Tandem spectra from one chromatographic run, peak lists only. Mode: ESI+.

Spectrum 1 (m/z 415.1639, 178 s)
mz,Abundance
107.0514,32
142.0636,34
155.1668,38
163.0384,44
165.0224,58
166.0379,41
173.0643,35
175.0742,33
183.0336,36
189.0430,35
193.0747,38
203.1127,35
207.1368,33
209.0470,53
216.0711,36
223.1534,34
225.1222,36
227.0606,256
233.1145,32
245.0695,878
246.0420,34
246.0749,92
247.0705,43
252.1223,34
263.0810,732
263.1287,55
264.0842,88
265.0670,37
281.0912,41
285.1551,40
291.1054,34
295.0618,32
295.1376,33
319.1138,44
348.1158,35
415.1678,999

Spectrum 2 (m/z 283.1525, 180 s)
mz,Abundance
85.0659,45
99.0803,47
107.0480,452
108.0515,99
114.0650,92
121.0658,76
122.0639,48
125.0626,51
127.1145,42
133.0654,247
134.0654,103
143.0744,39
145.0675,44
147.0773,134
149.1356,45
150.0635,49
156.1060,58
159.0787,42
161.0943,218
162.9956,41
163.1213,51
183.1030,57
187.1119,135
188.1181,76
206.1661,144
207.1758,60
213.1195,47
220.0746,49
223.1367,44
226.1546,41
240.9092,45
252.1703,204
266.1825,83
267.0589,84
281.1581,112
283.1527,999

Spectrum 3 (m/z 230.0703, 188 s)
mz,Abundance
77.0388,33
89.0597,23
91.0549,15
104.8998,14
105.0331,781
106.0337,30
109.0310,12
119.0010,21
141.0871,16
145.0196,43
149.0614,144
150.0624,168
157.0585,11
160.9880,101
163.0285,100
167.0181,11
169.1277,12
179.0016,122
179.1249,13
180.0063,27
180.9976,15
181.0372,55
190.0892,14
195.1408,15
197.0116,252
198.0110,22
207.0531,40
212.1011,24
213.1144,17
215.0227,318
216.0252,34
217.0648,15
225.0647,20
230.0711,999

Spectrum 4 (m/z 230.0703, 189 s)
mz,Abundance
99.0435,100
104.0102,69
105.0338,534
107.0784,60
137.0151,103
145.0235,69
145.1901,121
147.0323,63
147.0848,86
149.0578,164
150.0642,204
151.0632,57
153.0253,52
160.9875,52
162.9914,75
163.0289,195
164.9772,60
166.9202,80
175.0344,60
179.0029,207
181.0432,69
187.8773,52
191.0250,80
196.0789,92
197.0126,436
207.0559,146
211.0378,77
211.1335,60
212.1004,55
214.8488,55
215.0226,233
225.0621,55
230.0712,999

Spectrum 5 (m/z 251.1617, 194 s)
mz,Abundance
95.0906,71
109.0565,60
123.0806,42
133.1001,39
135.0819,71
145.0704,39
150.1394,34
153.0890,34
159.1200,37
175.1116,51
177.0764,32
200.0534,34
203.9350,39
207.1480,48
209.1493,53
222.1205,64
226.9641,60
233.0962,37
241.0892,39
247.0948,101
251.1611,999

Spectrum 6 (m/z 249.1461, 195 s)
mz,Abundance
81.0345,36
105.0312,108
111.0609,43
134.0342,49
137.0530,36
145.9902,34
164.0986,56
165.1240,40
175.1406,47
178.0580,61
178.9981,43
181.0896,83
188.0755,32
189.0907,85
191.0985,47
196.9570,36
204.0744,31
207.0552,38
213.0447,52
215.0238,36
215.1190,43
221.1237,61
227.1402,56
229.0922,41
232.1029,61
236.0383,72
239.0848,43
243.0873,40
245.1137,59
247.0984,43
249.1452,999

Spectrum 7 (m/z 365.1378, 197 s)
mz,Abundance
114.1039,9
125.0586,9
138.0710,14
139.0717,10
151.0770,17
160.0093,15
160.9980,10
167.0419,13
185.0750,13
197.0129,15
214.0799,9
215.0230,15
223.1091,9
232.9882,11
242.0897,10
251.1262,30
259.0878,19
261.1147,10
263.0939,11
265.0814,12
265.1476,10
271.0600,12
282.9948,14
284.1095,13
284.9943,12
292.1375,14
293.9328,12
303.0746,11
329.1716,11
335.1752,14
345.2023,12
349.2023,15
359.0938,13
363.1546,13
363.1809,35
365.1357,999

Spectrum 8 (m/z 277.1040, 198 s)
mz,Abundance
95.0461,29
96.0398,33
105.0316,30
123.0762,34
128.9814,37
139.1109,30
143.0515,32
151.0372,42
155.0875,29
157.0760,37
161.0117,32
161.0796,33
169.9389,29
177.0506,38
179.0819,43
193.0476,43
194.0202,33
199.0595,30
201.0652,42
205.0878,34
206.1248,30
207.0487,33
209.0674,35
211.0776,39
217.0774,66
228.1064,43
231.0641,53
235.0976,30
237.9796,45
241.0735,35
255.0487,32
259.0840,33
261.1076,30
267.0507,30
275.1726,42
277.1039,999

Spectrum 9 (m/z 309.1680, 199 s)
mz,Abundance
115.0159,69
125.0974,141
127.1108,121
129.1102,63
133.0690,54
149.0387,65
154.0872,72
161.0528,63
167.1155,72
173.0970,58
192.0761,69
193.1392,63
195.0236,63
197.0518,69
198.0587,67
203.0682,103
209.0709,90
212.0899,65
217.0383,69
240.1561,60
241.0952,81
253.0226,67
259.0495,65
273.1948,56
286.0187,74
288.9294,58
290.8792,74
291.1827,65
292.1670,69
293.1846,58
293.2171,164
295.1019,58
307.1381,152
307.1926,83
307.2211,65
309.1671,999

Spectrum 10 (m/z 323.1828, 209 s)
mz,Abundance
94.0387,36
101.9733,42
103.0509,42
115.0774,35
126.0905,36
141.0940,38
145.0902,41
153.0904,39
169.0500,39
171.0844,35
171.1218,62
179.0058,56
181.0713,41
184.1336,42
191.1097,42
207.1380,36
221.0634,38
222.0765,38
223.0948,38
224.0686,39
235.0402,35
235.0777,99
237.0721,97
249.0595,49
249.1240,56
249.1435,88
253.0801,41
255.0921,38
259.1329,44
260.0718,44
261.1154,36
265.1440,41
305.1629,191
315.0969,38
321.1654,71
323.1840,999

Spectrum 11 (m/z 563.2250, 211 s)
mz,Abundance
94.0420,18
123.0480,23
125.0618,19
143.1096,22
162.0869,17
207.0639,18
227.0302,18
227.0575,18
233.1349,31
242.1134,18
247.0851,18
249.1072,140
249.1459,106
250.0867,26
250.1128,41
250.1450,39
271.1806,26
282.1380,19
295.1936,35
331.1174,18
335.1832,80
336.1277,21
337.1057,999
337.1993,53
338.1060,164
339.1772,21
351.0454,21
355.1217,19
365.1273,20
399.9970,18
412.0966,19
440.0438,18
521.1494,20
560.4034,30
561.1789,19
561.2968,29

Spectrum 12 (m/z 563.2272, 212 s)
mz,Abundance
137.0945,35
149.0617,26
150.0556,30
152.9483,44
163.0772,27
189.0535,26
197.0141,31
213.0963,53
249.1093,242
249.1490,106
250.1122,84
251.1581,42
262.0783,27
266.7582,31
293.1093,36
299.1090,29
333.0996,33
335.1771,62
337.0329,33
337.1040,999
337.1912,66
338.1040,174
339.1039,69
341.0530,40
351.2104,31
365.1372,29
365.2623,30
385.1580,30
397.2000,26
405.0544,28
412.1385,26
455.1165,29
544.2401,33
560.3785,72
561.3201,32
561.4070,46

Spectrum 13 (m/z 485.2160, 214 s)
mz,Abundance
93.0611,56
125.0603,59
133.0829,56
135.0802,65
140.0738,56
149.0580,97
161.0902,68
219.0380,56
225.0827,59
233.0697,65
253.0919,59
259.0462,61
301.1432,83
314.0643,72
321.9024,86
324.8454,68
333.1347,63
334.1028,77
367.2206,120
383.1374,59
389.1359,61
395.1403,65
407.0975,63
422.1074,63
441.0533,65
449.2136,63
459.1196,61
465.3135,86
466.5540,59
467.1401,61
468.7104,72
476.1943,70
483.1285,126
483.2142,86
483.2579,219
485.2188,999

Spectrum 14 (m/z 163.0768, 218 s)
mz,Abundance
105.0325,397
139.5601,65
148.5625,68
151.5677,130
160.9724,45
163.0748,999

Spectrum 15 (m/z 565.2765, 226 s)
mz,Abundance
119.0878,18
123.0371,19
133.0887,17
149.0618,22
163.0378,20
187.0293,15
188.0999,14
194.1185,15
207.0623,18
249.1474,109
251.1608,90
252.1653,30
253.0921,18
297.0920,16
303.1743,15
335.1816,68
336.1850,25
337.0559,29
337.1057,999
337.1856,21
338.1073,216
339.1048,22
354.2096,23
355.1295,17
356.1094,21
365.1312,23
377.6531,19
385.1254,18
430.2494,15
462.9346,15
493.1964,18
523.1334,16
531.2026,16
536.8994,15
563.3204,21
563.3595,41

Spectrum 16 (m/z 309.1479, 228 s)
mz,Abundance
82.0254,89
101.0322,95
117.0694,95
122.0616,95
123.0420,89
137.0624,232
149.0642,92
153.0901,109
154.9387,95
157.0644,92
163.1145,157
173.1235,112
175.1458,116
179.0731,184
211.0188,123
213.1623,130
214.1038,143
223.1323,102
247.1431,106
248.0895,112
266.0773,102
267.1041,256
275.2039,130
276.0673,92
278.0074,92
278.1255,92
278.3405,99
280.1605,140
282.0949,92
290.7098,92
291.1917,143
292.1999,109
293.1943,116
307.1481,160
307.1877,276
309.1449,999

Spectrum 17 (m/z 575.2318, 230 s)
mz,Abundance
169.0605,49
179.0708,57
213.9848,49
233.0828,119
233.1494,61
249.1525,72
260.0956,49
261.1116,310
263.1281,81
300.2491,59
311.2374,62
312.8310,57
319.0880,62
335.1776,61
337.0584,70
337.1069,999
337.1577,100
338.1086,144
352.1476,53
357.0935,49
363.2092,49
365.1362,577
366.1342,223
367.1692,62
395.1273,74
399.2120,79
421.0414,79
440.1195,61
453.1627,57
462.1295,79
499.1904,61
534.3569,51
536.1404,68
537.1485,64
572.3071,51
573.2517,66

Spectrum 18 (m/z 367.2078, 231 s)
mz,Abundance
99.0772,22
123.1172,24
128.0810,19
129.0649,21
136.9330,21
149.0566,24
161.0587,28
162.0950,32
165.0883,33
177.1315,18
183.1030,23
197.0011,24
201.1258,25
207.0997,32
214.0479,26
217.0690,24
217.1252,19
221.1190,19
233.0692,21
243.0961,28
251.1179,20
257.0913,23
266.1454,22
267.1648,61
276.0277,26
285.1340,21
338.8612,21
343.1805,25
344.1156,57
346.1039,23
349.2663,19
359.1524,23
364.8714,23
365.1357,999
365.2325,85
367.2075,445

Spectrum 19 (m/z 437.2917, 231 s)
mz,Abundance
99.0448,105
103.9582,71
139.0751,99
150.0613,93
155.1083,87
162.0397,74
165.0849,71
175.0197,78
176.0499,93
192.8660,74
197.0406,96
203.0004,71
225.0868,74
227.1575,84
228.1048,93
231.1016,102
265.1459,105
314.3116,93
321.1584,93
322.0800,87
325.1011,81
328.8806,78
335.1810,112
337.1053,186
351.1220,118
362.0773,84
386.0527,136
391.1984,78
395.1484,99
413.1468,84
415.2303,78
419.2737,189
435.2034,152
435.2439,338
435.2739,245
437.2854,999

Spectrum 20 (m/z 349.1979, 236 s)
mz,Abundance
116.0677,31
133.0626,34
133.0976,29
135.0813,33
149.0680,48
149.0927,50
151.0995,44
151.1216,26
161.0110,26
167.1250,28
180.0569,32
181.9522,45
184.0741,32
199.0613,45
212.0376,32
214.0662,38
215.0806,38
215.1430,41
241.0841,27
256.0241,43
265.1027,32
267.0509,36
271.0844,27
275.1682,29
291.1560,28
302.2234,27
305.0514,29
307.0408,29
311.2123,34
312.9662,47
323.1609,37
325.1282,42
329.1461,31
347.1183,31
347.1852,79
349.1972,999

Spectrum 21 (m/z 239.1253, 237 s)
mz,Abundance
77.0389,25
95.0317,12
99.0776,13
104.9507,20
105.0089,16
105.0331,453
106.0362,38
117.0897,106
118.0916,21
123.0458,31
157.0192,10
163.0060,11
163.0749,999
164.0784,48
164.1095,17
165.0810,14
181.1162,12
219.1085,11
230.1183,20
239.1229,31

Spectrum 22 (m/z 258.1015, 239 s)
mz,Abundance
95.0482,86
105.0338,231
106.0383,86
117.0804,196
124.0498,77
131.0010,89
136.0573,95
139.0634,71
141.0923,86
163.0757,584
164.0752,122
165.0882,68
170.1204,83
173.0477,116
177.1049,65
179.0036,157
195.1020,68
197.0148,252
197.0910,205
197.1500,80
198.0175,68
206.0870,225
207.0122,62
207.0356,65
209.0732,65
215.0257,252
218.0743,113
223.1262,86
238.0723,133
240.1339,83
240.1950,74
241.1417,74
241.2013,83
246.1331,101
254.0270,104
258.1022,999

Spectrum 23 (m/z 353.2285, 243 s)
mz,Abundance
129.0538,18
151.0707,23
152.0802,22
153.0903,18
167.0382,19
179.0006,23
179.1083,17
195.1529,19
197.0918,32
197.1299,23
199.0218,18
201.0833,26
211.0605,18
215.0239,19
225.0809,20
226.0587,18
237.1056,54
249.1540,19
253.0406,19
253.1885,26
264.1648,20
283.1222,30
286.0597,23
297.2168,18
311.0206,23
329.8379,20
331.0746,23
333.1208,31
333.1976,23
337.1454,19
348.8653,28
350.1009,19
351.1507,40
351.1780,36
351.2124,135
353.2274,999

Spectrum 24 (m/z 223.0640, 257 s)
mz,Abundance
81.0349,73
100.0846,84
105.0318,65
113.0923,80
113.9671,58
125.0973,62
132.0885,113
135.0460,127
135.0841,98
149.0216,80
154.1658,131
154.9986,80
158.9729,91
159.0633,94
159.9720,76
170.0907,102
178.9658,87
179.0761,76
181.0520,69
189.0545,91
190.9998,134
191.1046,131
199.9928,76
200.0882,113
202.0925,105
204.1423,84
205.1204,102
207.0307,218
209.0124,450
210.1520,102
215.0193,94
217.0145,87
217.0727,145
223.0654,999

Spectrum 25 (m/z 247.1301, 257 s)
mz,Abundance
83.0854,89
95.0925,112
105.0352,69
109.1012,95
117.0942,77
121.0840,57
135.0787,95
154.9419,57
169.1064,77
175.0035,95
184.0120,80
193.0650,72
195.0296,60
195.0795,66
197.0205,106
210.1210,52
219.1051,69
229.1491,77
247.1272,999

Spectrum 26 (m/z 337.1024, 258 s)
mz,Abundance
226.1571,24
264.1185,7
335.1123,5
335.1824,14
337.1045,999

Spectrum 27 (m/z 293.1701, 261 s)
mz,Abundance
93.0704,250
111.0782,163
119.0871,84
123.0402,452
124.9941,70
125.1009,126
127.1088,73
149.0608,160
151.0725,79
157.1257,104
159.0845,81
161.0257,118
175.1406,70
183.1001,412
187.0416,98
187.1508,81
191.1098,79
201.1640,101
209.1177,149
214.0369,76
223.1326,123
225.1236,101
231.1144,149
235.1258,323
235.1646,81
237.1431,76
247.1768,73
255.1541,87
260.1356,107
269.1099,87
273.1737,70
277.1014,121
285.0698,138
286.1613,104
291.1530,149
293.1722,999

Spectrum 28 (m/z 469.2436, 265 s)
mz,Abundance
97.0981,80
101.0703,135
109.0651,73
121.1003,85
141.9672,85
143.1067,87
146.1151,73
175.1119,73
197.1741,94
217.1022,82
243.1215,73
246.8908,68
248.1691,82
251.0340,85
251.1752,70
261.1093,172
263.1297,82
263.1646,87
265.1505,80
321.8517,82
322.1683,121
325.1410,99
334.1001,99
361.1770,116
381.6714,80
407.2190,70
430.2980,114
431.1748,106
437.0564,68
451.2399,80
452.2267,126
466.2614,80
467.1132,104
467.2215,106
467.2779,143
469.2404,999

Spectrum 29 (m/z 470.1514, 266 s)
mz,Abundance
86.0939,39
99.0434,38
117.0867,40
123.0393,48
129.0957,43
131.0879,35
145.0874,40
148.9979,43
149.0557,39
149.1183,43
163.1116,40
193.0333,48
220.1335,38
233.0793,106
241.1406,36
248.0892,41
261.1082,70
276.0992,39
289.0351,53
299.1343,56
304.0833,51
309.2161,41
334.1455,41
353.2748,35
357.3040,101
364.2259,36
374.1600,39
380.0411,51
393.2447,41
394.1104,44
449.2498,41
450.0475,44
451.2300,60
468.1768,49
468.2425,88
470.1506,999

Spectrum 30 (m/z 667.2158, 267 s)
mz,Abundance
185.1267,19
210.1328,18
251.1184,18
290.3342,23
309.1654,21
310.2051,18
323.1366,19
323.1768,22
337.1046,476
338.1060,96
339.1152,34
340.1248,25
350.2000,26
351.2098,25
353.0128,23
353.0397,25
353.1007,999
353.1658,19
353.2397,28
354.1025,164
355.0945,47
355.1905,20
365.1352,22
369.1929,20
371.1721,22
375.2154,23
433.9744,20
449.1814,32
483.0053,19
505.1290,22
513.6146,19
516.8295,19
532.0653,23
546.4849,21
665.0484,18
665.4048,34

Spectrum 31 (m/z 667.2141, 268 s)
mz,Abundance
80.0520,28
133.1037,19
163.0739,15
217.1197,16
223.0945,17
244.3000,20
263.0901,17
321.2060,25
332.1885,17
336.9327,26
337.0210,34
337.1049,512
338.1084,122
349.2363,18
350.2173,19
351.2293,22
353.0365,25
353.1011,999
353.2249,85
354.0690,23
354.1026,184
354.2339,21
355.1024,17
364.9861,15
365.1343,21
373.9965,16
415.9836,17
455.1558,16
509.6094,16
526.2386,25
549.8321,18
590.8895,15
621.1378,15
647.0674,17
664.3827,22
665.3015,43

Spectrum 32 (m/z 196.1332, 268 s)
mz,Abundance
78.0411,41
85.0579,41
85.9473,38
94.0663,83
105.0321,32
108.0810,41
150.1297,190
155.0773,51
157.0703,45
172.9574,32
176.9497,41
177.1277,41
190.0088,41
190.9650,94
196.1358,999

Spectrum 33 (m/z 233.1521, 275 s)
mz,Abundance
105.0335,93
133.0647,36
165.0038,52
168.0710,37
168.9471,30
171.0484,57
187.0223,33
188.9232,62
192.0896,45
192.9829,45
193.0801,31
193.9306,38
199.0213,60
202.1150,40
204.0851,41
205.0480,36
209.0659,133
209.7841,33
210.1010,51
215.0254,75
218.0661,75
219.0603,41
220.9708,37
222.1178,38
231.1429,22
233.1511,999

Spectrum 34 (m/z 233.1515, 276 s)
mz,Abundance
105.0331,262
109.0258,79
145.0326,119
155.1049,91
165.0127,95
175.1147,147
179.0731,91
179.9177,159
187.0007,111
197.0335,91
198.1237,178
201.0014,111
207.1308,103
208.8785,95
209.0583,127
209.9483,67
222.1245,127
233.1522,999

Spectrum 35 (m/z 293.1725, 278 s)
mz,Abundance
79.0524,76
93.0694,121
100.0694,70
101.0601,76
111.0872,118
123.0389,223
123.0854,137
145.1012,102
149.0527,70
153.0904,111
170.0120,108
179.0105,70
181.1702,73
182.0921,70
183.1084,86
184.1030,99
193.1194,89
207.0578,108
208.0222,121
211.0635,95
215.0098,76
217.0761,76
228.9989,99
235.0866,80
235.1500,146
236.1322,220
236.9931,130
238.0141,80
243.2457,83
249.1142,89
251.0744,92
253.1220,121
269.1286,153
277.2188,137
291.1723,105
293.1693,999

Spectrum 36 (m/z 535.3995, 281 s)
mz,Abundance
81.0691,79
121.0996,58
137.0549,72
171.1011,119
188.1511,56
217.1412,123
227.1296,89
242.1415,58
264.0913,68
273.0065,62
289.1082,87
289.1880,54
292.1591,68
293.1834,66
320.0264,62
337.1067,260
338.1042,77
349.0041,60
355.2094,127
361.2358,97
373.2209,201
374.2156,93
375.1711,60
389.2258,79
392.6660,60
410.2504,103
418.2565,70
432.7973,66
497.2654,72
515.3251,189
516.3297,66
532.3396,137
532.3848,79
533.3066,308
533.3761,302
535.3953,999

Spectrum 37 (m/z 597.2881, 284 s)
mz,Abundance
136.0520,75
172.9490,83
211.0903,75
291.1621,81
292.1141,81
292.9346,78
306.1086,78
313.1133,81
315.1938,75
319.1967,89
335.2166,129
337.1054,158
351.1736,89
355.1902,110
361.1453,72
363.2188,86
387.1939,107
388.1006,75
396.1539,97
399.1384,83
409.1916,166
437.2074,86
449.2316,91
470.2453,75
472.0748,86
498.2498,83
545.3771,78
553.2023,81
559.1350,72
573.2700,72
576.3260,75
578.2227,105
594.3608,105
595.2657,78
595.3469,336
597.2930,999

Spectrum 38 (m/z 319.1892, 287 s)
mz,Abundance
83.0495,62
99.0823,39
99.9909,38
125.0567,42
125.0905,41
143.1087,34
149.0607,69
150.0623,74
153.0938,39
155.1047,41
165.1359,56
175.0363,53
181.0169,36
191.0437,57
196.0748,38
198.1086,39
203.1025,67
207.1708,39
216.1105,41
217.0769,41
246.1016,39
261.0395,38
267.0091,50
271.1545,35
271.1773,45
285.1402,39
295.0051,48
300.2873,41
301.1832,63
303.2914,41
309.0799,52
310.1711,46
313.9360,42
317.1694,177
317.2086,52
319.1875,999

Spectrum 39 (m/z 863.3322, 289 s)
mz,Abundance
113.0592,38
137.0588,102
138.0669,37
145.0272,137
146.0282,44
149.0602,40
151.0732,56
151.1246,46
165.0500,33
175.0726,40
177.0043,45
177.0538,999
178.0586,209
195.0636,33
203.1071,42
204.0906,33
221.0644,48
226.1297,39
239.1364,36
248.0590,37
285.1079,69
327.1551,51
337.0428,38
402.1015,35
430.0412,41
445.2313,36
446.6527,33
471.2451,41
491.1768,39
500.2454,37
503.1456,47
519.2184,37
537.2886,40
545.2274,41
626.0018,37
825.2560,40

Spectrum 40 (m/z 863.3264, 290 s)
mz,Abundance
137.0607,100
145.0276,195
146.0290,43
149.0591,63
155.1052,29
165.0547,27
177.0546,999
178.0569,132
203.1073,71
205.0008,28
207.1029,53
221.0582,50
222.1270,30
247.0635,40
257.1365,27
267.0977,29
277.0724,32
285.1180,46
287.1238,28
288.1320,50
309.1455,37
311.1376,33
325.1315,39
327.1594,43
351.1646,40
352.1640,28
406.7297,28
475.2183,39
498.0262,28
503.3464,38
669.1654,30
669.3060,29
670.2852,31
707.1313,31
749.5437,36
841.0187,34

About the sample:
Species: Homo sapiens
MS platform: maXis
Material: feces
Project: Danone fermentation study
MassIVE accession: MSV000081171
